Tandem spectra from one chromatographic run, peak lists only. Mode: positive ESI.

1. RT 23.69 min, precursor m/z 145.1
- high, above 33% of base peak: 63.7, 132.1
- mid, 8-33%: 104.3, 122.2

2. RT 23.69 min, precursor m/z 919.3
- high, above 33% of base peak: 91.5, 226.7, 363.1
- mid, 8-33%: 157.0, 158.9, 294.8, 431.7
- low, below 8%: 57.8, 165.1, 226.7, 292.7, 432.7, 498.6, 500.6

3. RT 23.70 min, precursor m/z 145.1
- high, above 33% of base peak: 63.7, 132.1
- mid, 8-33%: 104.3, 122.2
- low, below 8%: 133.1

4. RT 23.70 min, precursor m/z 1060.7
- high, above 33% of base peak: 91.5, 159.0
- mid, 8-33%: 157.0, 226.7, 363.1, 431.7, 500.6, 569.8
- low, below 8%: 162.0, 294.8, 364.1, 383.5, 432.7, 498.6

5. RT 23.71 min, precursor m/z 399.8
- high, above 33% of base peak: 399.8
- mid, 8-33%: 57.8, 81.6, 91.5, 101.5, 123.3, 123.3, 157.1, 159.0, 161.0, 193.9, 223.9, 384.7, 399.7

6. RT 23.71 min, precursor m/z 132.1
- high, above 33% of base peak: 130.3, 132.1
- mid, 8-33%: 59.8, 60.8, 83.6, 86.6, 101.5, 132.3
- low, below 8%: 63.7, 88.6, 104.3, 122.2, 124.2, 129.2

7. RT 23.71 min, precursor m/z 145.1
- high, above 33% of base peak: 63.7, 132.1
- mid, 8-33%: 104.3, 122.2

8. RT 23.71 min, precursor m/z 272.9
- high, above 33% of base peak: 272.9
- mid, 8-33%: 63.7, 77.6, 176.9, 190.8, 197.9
- low, below 8%: 160.0, 172.9, 211.9, 273.0

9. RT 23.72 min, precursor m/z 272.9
- high, above 33% of base peak: 272.9
- low, below 8%: 130.2, 145.1, 146.1, 159.1, 172.0, 173.0, 190.0, 231.8

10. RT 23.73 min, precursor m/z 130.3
- high, above 33% of base peak: 88.6, 130.3
- mid, 8-33%: 46.9, 60.8
- low, below 8%: 59.8, 63.7, 69.7, 89.3, 89.6, 90.5

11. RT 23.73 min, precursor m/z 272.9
- high, above 33% of base peak: 272.9
- mid, 8-33%: 123.3
- low, below 8%: 105.4, 105.4, 116.3, 132.1, 172.0, 219.0, 273.0, 273.0

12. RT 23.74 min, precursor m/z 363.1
- high, above 33% of base peak: 91.5, 158.9
- mid, 8-33%: 226.7

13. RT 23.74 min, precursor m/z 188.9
- high, above 33% of base peak: 118.3, 143.2, 171.0, 188.9
- mid, 8-33%: 89.5, 91.5, 105.4, 116.3, 130.2, 142.2, 144.2, 155.1, 169.0, 172.0

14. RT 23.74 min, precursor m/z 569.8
- high, above 33% of base peak: 91.5, 226.7
- mid, 8-33%: 159.0
- low, below 8%: 59.8, 81.5, 89.6, 224.7, 227.7, 569.4

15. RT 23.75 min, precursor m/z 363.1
- high, above 33% of base peak: 91.5, 158.9
- mid, 8-33%: 226.7

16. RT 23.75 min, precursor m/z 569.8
- high, above 33% of base peak: 91.5, 226.7
- mid, 8-33%: 158.9
- low, below 8%: 200.0, 227.7, 568.2, 569.4

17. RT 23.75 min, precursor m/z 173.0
- high, above 33% of base peak: 173.0
- mid, 8-33%: 106.4, 144.1
- low, below 8%: 67.7, 71.7, 77.6, 79.6, 89.5, 95.5, 118.3, 130.2, 144.2, 159.1, 172.9

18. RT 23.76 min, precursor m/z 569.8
- high, above 33% of base peak: 91.5, 226.7
- mid, 8-33%: 158.9
- low, below 8%: 227.7, 294.8, 569.4

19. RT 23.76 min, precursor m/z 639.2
- high, above 33% of base peak: 91.5, 226.7
- mid, 8-33%: 159.0
- low, below 8%: 227.7, 294.8, 363.1, 638.9

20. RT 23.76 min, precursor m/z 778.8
- high, above 33% of base peak: 91.5, 226.7
- mid, 8-33%: 159.0, 363.1, 431.7
- low, below 8%: 157.0, 159.9, 174.0, 224.7, 228.7, 292.7, 294.8, 364.1, 778.7

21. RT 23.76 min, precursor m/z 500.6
- high, above 33% of base peak: 91.5, 158.9, 226.7
- low, below 8%: 92.5, 101.5, 121.2, 145.2, 224.7, 227.7, 260.0

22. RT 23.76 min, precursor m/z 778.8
- high, above 33% of base peak: 226.7
- mid, 8-33%: 91.5, 159.0, 363.1
- low, below 8%: 174.0, 227.7, 294.8, 431.7, 569.8, 776.6, 778.7

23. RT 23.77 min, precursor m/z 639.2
- high, above 33% of base peak: 91.5, 226.7
- mid, 8-33%: 158.9
- low, below 8%: 157.0, 227.7, 363.1, 638.9

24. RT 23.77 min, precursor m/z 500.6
- high, above 33% of base peak: 91.5, 159.0, 226.7
- low, below 8%: 81.6, 86.6, 224.7, 227.7, 499.1

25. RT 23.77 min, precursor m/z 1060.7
- high, above 33% of base peak: 91.5, 158.9, 226.7, 431.7
- mid, 8-33%: 156.9, 363.1, 500.6, 569.8, 639.2, 708.9
- low, below 8%: 365.1, 497.1, 921.1, 1060.7

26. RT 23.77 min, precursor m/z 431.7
- high, above 33% of base peak: 91.5, 159.0, 226.7
- mid, 8-33%: 101.5
- low, below 8%: 59.8, 430.1

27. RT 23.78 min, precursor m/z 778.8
- high, above 33% of base peak: 91.5, 226.7
- mid, 8-33%: 158.9, 294.8, 363.1, 431.7, 778.7
- low, below 8%: 157.0, 178.9, 227.7, 292.7, 429.7, 776.6, 778.6

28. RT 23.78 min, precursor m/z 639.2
- high, above 33% of base peak: 91.5, 226.7
- mid, 8-33%: 159.0
- low, below 8%: 157.0, 227.7, 228.7, 294.8, 363.1, 638.9

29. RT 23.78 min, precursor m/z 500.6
- high, above 33% of base peak: 91.5, 158.9, 226.7
- low, below 8%: 59.8, 227.7, 243.9, 344.3, 471.7, 499.0, 499.1

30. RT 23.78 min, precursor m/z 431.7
- high, above 33% of base peak: 91.5, 158.9, 226.7
- mid, 8-33%: 101.5
- low, below 8%: 59.8, 159.9, 227.7, 430.1

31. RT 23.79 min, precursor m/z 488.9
- high, above 33% of base peak: 488.9
- mid, 8-33%: 91.5, 159.0, 165.1, 193.9
- low, below 8%: 55.8, 81.6, 121.3, 150.1, 189.0, 194.9, 216.7, 288.1, 330.2

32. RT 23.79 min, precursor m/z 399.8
- high, above 33% of base peak: 399.8
- mid, 8-33%: 81.6, 94.5, 165.1, 356.8, 399.7, 399.7
- low, below 8%: 70.7, 83.6, 135.2, 159.0, 177.0, 314.0, 399.7

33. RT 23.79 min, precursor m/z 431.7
- high, above 33% of base peak: 91.5, 158.9, 226.7
- mid, 8-33%: 101.5
- low, below 8%: 227.7, 430.1, 432.1

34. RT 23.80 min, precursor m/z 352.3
- high, above 33% of base peak: 81.6, 193.9
- mid, 8-33%: 150.1, 165.1, 209.9
- low, below 8%: 81.5, 91.5, 94.5, 108.4, 122.3, 136.2, 159.0, 195.0, 282.9

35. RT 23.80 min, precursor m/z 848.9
- high, above 33% of base peak: 91.5, 226.7, 363.1, 431.7
- mid, 8-33%: 159.0, 294.8
- low, below 8%: 57.8, 91.5, 157.0, 167.0, 210.8, 227.7, 364.1, 569.8

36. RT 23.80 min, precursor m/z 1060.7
- high, above 33% of base peak: 226.7
- mid, 8-33%: 91.5, 193.9, 363.1, 431.7, 569.8, 639.2, 708.9, 778.8, 848.9, 919.3
- low, below 8%: 158.9, 294.8, 920.3

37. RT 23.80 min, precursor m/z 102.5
- high, above 33% of base peak: 59.8, 102.5
- mid, 8-33%: 58.8, 72.7, 74.7
- low, below 8%: 46.9, 60.8, 75.7, 77.6, 102.5

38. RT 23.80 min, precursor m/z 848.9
- high, above 33% of base peak: 91.5, 226.7, 363.1
- mid, 8-33%: 159.0, 294.8, 431.7
- low, below 8%: 156.9, 159.9, 197.0, 224.7, 364.1, 500.6, 832.0, 848.9

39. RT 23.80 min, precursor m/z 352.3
- high, above 33% of base peak: 81.6, 193.9
- mid, 8-33%: 91.5, 94.5, 108.4, 122.3, 150.1, 165.1, 191.9, 209.9
- low, below 8%: 81.5, 99.4, 159.0, 194.9

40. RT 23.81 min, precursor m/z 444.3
- high, above 33% of base peak: 444.3
- mid, 8-33%: 91.5, 174.0
- low, below 8%: 67.7, 131.2, 143.0, 166.0, 193.9, 215.9, 222.9, 240.8, 242.7, 257.9, 294.5

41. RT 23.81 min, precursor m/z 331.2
- high, above 33% of base peak: 331.2
- mid, 8-33%: 99.4, 143.2, 146.1, 170.0, 239.9, 295.5, 299.0, 315.1
- low, below 8%: 174.0, 176.0, 195.9, 263.9, 316.1

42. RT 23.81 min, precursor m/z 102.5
- high, above 33% of base peak: 59.8, 102.5
- mid, 8-33%: 58.8, 72.7, 74.7
- low, below 8%: 60.8, 60.8, 73.7

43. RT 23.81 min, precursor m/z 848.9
- high, above 33% of base peak: 91.5, 226.7
- mid, 8-33%: 159.0, 294.8, 363.1, 431.7
- low, below 8%: 156.9, 184.8, 361.1, 500.6, 569.8, 572.3, 811.5, 848.9

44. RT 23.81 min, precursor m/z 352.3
- high, above 33% of base peak: 81.6, 193.9
- mid, 8-33%: 81.5, 94.5, 122.3, 150.1, 165.1, 209.9
- low, below 8%: 91.5, 109.4, 123.3, 190.9, 194.9, 216.7

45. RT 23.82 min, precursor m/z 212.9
- high, above 33% of base peak: 169.0, 170.0, 212.9
- mid, 8-33%: 155.1, 197.9
- low, below 8%: 71.7, 102.4, 115.3, 129.2, 129.2, 144.1, 167.0, 168.0, 171.0

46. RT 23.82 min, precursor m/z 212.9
- high, above 33% of base peak: 169.0, 170.0, 197.9, 212.9
- mid, 8-33%: 118.3, 144.1, 155.1
- low, below 8%: 115.3, 117.3, 120.3, 143.2, 144.0, 196.9, 198.9

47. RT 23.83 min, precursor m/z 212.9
- high, above 33% of base peak: 169.0, 170.0, 197.9, 212.9
- mid, 8-33%: 144.2, 198.9
- low, below 8%: 95.5, 118.3, 125.3, 141.1, 155.1, 156.1, 196.9, 212.9

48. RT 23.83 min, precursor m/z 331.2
- high, above 33% of base peak: 331.2
- mid, 8-33%: 184.0, 215.9, 258.9
- low, below 8%: 97.5, 115.3, 145.2, 174.9, 181.0, 201.9, 218.0, 221.9, 246.9, 264.9

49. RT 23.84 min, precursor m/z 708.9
- high, above 33% of base peak: 91.5, 226.7
- mid, 8-33%: 159.0, 363.1, 708.6
- low, below 8%: 89.6, 157.0, 174.0, 227.7, 228.7, 294.8, 431.7, 706.6, 708.7

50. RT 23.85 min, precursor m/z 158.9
- high, above 33% of base peak: 91.5
- mid, 8-33%: 65.7
- low, below 8%: 91.5, 115.3, 116.3, 140.2, 159.1

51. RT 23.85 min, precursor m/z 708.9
- high, above 33% of base peak: 91.5, 226.7
- mid, 8-33%: 158.9, 363.1, 708.6
- low, below 8%: 59.8, 101.5, 228.7, 431.7, 706.5, 708.7

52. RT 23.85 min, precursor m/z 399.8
- high, above 33% of base peak: 399.8
- mid, 8-33%: 81.6
- low, below 8%: 70.7, 94.5, 129.1, 129.2, 137.2, 182.0, 191.9, 212.8, 226.9, 262.8, 377.6, 399.7

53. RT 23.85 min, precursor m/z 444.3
- high, above 33% of base peak: 444.3
- mid, 8-33%: 91.5, 147.2
- low, below 8%: 63.7, 85.6, 101.5, 135.2, 163.1, 169.0, 188.0, 190.0, 214.8, 264.9, 444.3

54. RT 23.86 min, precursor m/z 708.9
- high, above 33% of base peak: 91.5, 226.7
- mid, 8-33%: 158.9, 363.1, 708.6
- low, below 8%: 59.8, 227.7, 228.7, 294.8, 431.7, 706.5, 706.6, 706.6, 708.7

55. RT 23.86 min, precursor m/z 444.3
- high, above 33% of base peak: 444.3
- mid, 8-33%: 59.8
- low, below 8%: 71.7, 117.3, 120.3, 207.9, 271.9, 274.9, 302.0, 308.0, 317.1, 358.3, 442.2, 444.2

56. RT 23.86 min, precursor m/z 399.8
- high, above 33% of base peak: 399.8
- mid, 8-33%: 81.6, 91.5, 101.5, 108.4, 122.3, 150.1, 161.0, 165.1, 193.9, 197.9, 209.9
- low, below 8%: 94.5, 366.4

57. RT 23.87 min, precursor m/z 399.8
- high, above 33% of base peak: 81.6, 399.8
- mid, 8-33%: 108.4, 164.1, 193.9, 209.9, 225.8
- low, below 8%: 94.5, 95.5, 97.4, 106.4, 197.9, 251.9, 346.2

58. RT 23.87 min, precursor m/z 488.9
- high, above 33% of base peak: 488.9
- mid, 8-33%: 165.1, 193.9, 216.7, 226.7, 488.9
- low, below 8%: 81.6, 91.5, 101.5, 191.9, 208.9, 236.9, 316.1, 316.2

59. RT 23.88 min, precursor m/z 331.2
- high, above 33% of base peak: 331.2
- mid, 8-33%: 91.5, 144.2, 155.1, 157.1, 257.9, 301.0
- low, below 8%: 99.4, 159.1, 182.9, 189.0, 284.9, 299.5, 315.1

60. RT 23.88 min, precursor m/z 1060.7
- high, above 33% of base peak: 91.5, 158.9, 226.7, 431.7
- mid, 8-33%: 157.0, 162.0, 224.7, 363.1, 500.6, 569.8
- low, below 8%: 73.7, 179.0, 227.7, 266.8

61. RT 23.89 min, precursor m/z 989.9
- high, above 33% of base peak: 91.5, 158.9, 226.7, 431.7
- mid, 8-33%: 363.1, 500.6, 569.8
- low, below 8%: 130.2, 152.1, 176.0, 227.7, 292.7, 294.8, 341.2

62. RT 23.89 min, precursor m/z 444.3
- high, above 33% of base peak: 444.3
- low, below 8%: 91.5, 122.3, 162.1, 170.9, 173.0, 193.7, 221.9, 226.7, 250.9, 307.0, 323.2, 444.2, 444.4

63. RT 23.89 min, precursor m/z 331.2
- high, above 33% of base peak: 331.2
- mid, 8-33%: 59.8, 67.7, 95.5, 99.4, 101.5, 158.1, 171.0, 282.9, 301.0
- low, below 8%: 57.8, 115.2, 132.2, 245.9

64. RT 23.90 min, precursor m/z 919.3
- high, above 33% of base peak: 91.5, 226.7, 363.1
- mid, 8-33%: 159.0, 431.7
- low, below 8%: 91.5, 157.0, 162.0, 227.7, 294.8, 500.6, 538.7, 569.8, 919.1

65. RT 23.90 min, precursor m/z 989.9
- high, above 33% of base peak: 91.5, 159.0, 226.7, 431.7
- mid, 8-33%: 174.0, 197.9, 294.8, 363.1, 500.6, 569.8
- low, below 8%: 59.8, 67.7, 157.0, 613.3

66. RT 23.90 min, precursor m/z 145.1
- high, above 33% of base peak: 63.7, 132.1
- mid, 8-33%: 104.3, 122.2

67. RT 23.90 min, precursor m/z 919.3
- high, above 33% of base peak: 158.9, 226.7
- mid, 8-33%: 174.0, 227.7, 431.7, 569.8, 639.2, 708.9, 919.6
- low, below 8%: 363.1, 500.6, 640.2, 778.8, 919.1

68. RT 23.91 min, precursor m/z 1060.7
- high, above 33% of base peak: 91.5, 158.9, 226.7, 431.7
- mid, 8-33%: 363.1, 500.6, 569.8, 708.9
- low, below 8%: 81.6, 140.2, 158.9, 228.7, 639.2, 1060.7

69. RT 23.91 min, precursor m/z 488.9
- high, above 33% of base peak: 488.9
- mid, 8-33%: 81.5, 81.6, 91.5, 216.7, 226.7
- low, below 8%: 190.9, 204.9, 214.7, 244.8, 249.9, 295.0, 322.2, 403.7

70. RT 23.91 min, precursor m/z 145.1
- high, above 33% of base peak: 63.7, 132.1
- mid, 8-33%: 104.3, 122.2

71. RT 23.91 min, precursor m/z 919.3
- high, above 33% of base peak: 91.5, 158.9, 226.7, 363.1, 431.7
- mid, 8-33%: 294.8, 438.1, 500.6, 503.8, 919.1
- low, below 8%: 163.0, 240.9, 315.1, 708.9

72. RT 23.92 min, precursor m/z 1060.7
- high, above 33% of base peak: 91.5, 158.9, 226.7
- mid, 8-33%: 157.0, 363.1, 431.7, 500.6, 569.8, 639.2, 708.9
- low, below 8%: 292.7, 316.0, 498.6, 586.7

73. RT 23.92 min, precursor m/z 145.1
- high, above 33% of base peak: 63.7, 132.1
- mid, 8-33%: 104.3, 122.2
- low, below 8%: 133.1

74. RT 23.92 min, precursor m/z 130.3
- high, above 33% of base peak: 88.6, 130.3
- mid, 8-33%: 46.9, 60.8, 63.7
- low, below 8%: 47.2, 59.8, 88.6, 89.3, 89.6

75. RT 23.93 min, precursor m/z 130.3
- high, above 33% of base peak: 88.6, 130.3
- mid, 8-33%: 46.9, 59.8, 60.8, 60.8, 72.7, 83.6, 85.6, 130.3
- low, below 8%: 88.9

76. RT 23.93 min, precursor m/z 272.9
- high, above 33% of base peak: 272.9
- mid, 8-33%: 59.8, 109.4, 246.0
- low, below 8%: 65.6, 81.5, 125.3, 125.9, 128.2, 172.0, 254.8, 272.9

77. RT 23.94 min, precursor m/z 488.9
- high, above 33% of base peak: 488.9
- mid, 8-33%: 91.5, 159.0, 165.1, 193.9, 226.7, 488.9
- low, below 8%: 81.6, 150.1, 209.9, 216.7, 218.0, 430.1, 488.9

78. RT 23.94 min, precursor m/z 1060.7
- high, above 33% of base peak: 91.5, 159.0
- mid, 8-33%: 157.0, 226.7, 431.7, 498.6, 500.6, 569.8, 639.2
- low, below 8%: 92.4, 99.3, 363.1, 708.9, 778.8

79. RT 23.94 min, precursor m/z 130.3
- high, above 33% of base peak: 46.9, 83.6, 88.6, 130.3
- mid, 8-33%: 46.9, 59.8, 60.8, 84.6, 89.6
- low, below 8%: 48.6, 63.7, 71.4

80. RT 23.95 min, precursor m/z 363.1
- high, above 33% of base peak: 91.5, 158.9
- mid, 8-33%: 226.7

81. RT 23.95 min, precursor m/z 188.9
- high, above 33% of base peak: 171.0, 189.0
- mid, 8-33%: 115.3, 118.3, 143.2, 169.0
- low, below 8%: 71.7, 77.6, 89.5, 91.5, 117.3, 130.2, 144.2, 145.2

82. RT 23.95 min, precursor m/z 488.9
- high, above 33% of base peak: 193.9, 488.9
- mid, 8-33%: 91.5, 102.5, 159.0, 165.1, 199.9, 216.7, 226.7, 488.9
- low, below 8%: 47.9, 81.6, 81.6, 349.2

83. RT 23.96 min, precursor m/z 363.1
- high, above 33% of base peak: 91.5, 158.9
- mid, 8-33%: 226.7
- low, below 8%: 159.9

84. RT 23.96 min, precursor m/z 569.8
- high, above 33% of base peak: 91.5, 226.7
- mid, 8-33%: 158.9
- low, below 8%: 157.0, 224.7, 228.7, 569.4

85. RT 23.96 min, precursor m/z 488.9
- high, above 33% of base peak: 488.9
- mid, 8-33%: 81.6, 91.5, 193.9, 226.7
- low, below 8%: 81.5, 94.5, 101.5, 165.1, 175.0, 188.9, 214.9, 216.7, 486.9

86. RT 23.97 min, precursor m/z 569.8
- high, above 33% of base peak: 226.7
- mid, 8-33%: 91.5, 158.9
- low, below 8%: 227.7, 228.7, 569.4

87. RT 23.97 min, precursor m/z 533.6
- high, above 33% of base peak: 533.6
- mid, 8-33%: 91.5, 98.5, 145.1, 158.9, 531.7
- low, below 8%: 67.7, 160.1, 202.9, 226.7, 235.9, 240.9, 505.2, 533.7

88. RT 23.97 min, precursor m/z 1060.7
- high, above 33% of base peak: 91.5, 158.9, 226.7, 500.6
- mid, 8-33%: 363.1, 431.7, 432.7, 569.8, 639.2, 708.9, 848.9
- low, below 8%: 205.9, 292.7, 778.8

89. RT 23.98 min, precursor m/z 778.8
- high, above 33% of base peak: 91.5, 226.7
- mid, 8-33%: 159.0, 294.8, 363.1, 431.7
- low, below 8%: 121.3, 171.0, 178.9, 224.7, 227.7, 776.4, 778.5, 778.7

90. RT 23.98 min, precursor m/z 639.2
- high, above 33% of base peak: 91.5, 226.7
- mid, 8-33%: 158.9, 638.9
- low, below 8%: 101.5, 227.7, 228.7, 294.8, 363.1, 638.8

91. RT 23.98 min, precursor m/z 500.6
- high, above 33% of base peak: 91.5, 159.0, 226.7
- low, below 8%: 192.9, 227.7, 228.7, 242.3, 294.8, 458.5

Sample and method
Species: Pseudomonas aeruginosa
Instrument: timsTOF Pro
This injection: strain: isolate MHH16050; medium: LB medium; time: grown to OD600 about 2; extract: methanol; material: bacterial cell pellet; method: reversed-phase C18 LC-MS, ESI positive, timsTOF Pro
Study: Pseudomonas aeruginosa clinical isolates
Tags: Pseudomonas aeruginosa
MassIVE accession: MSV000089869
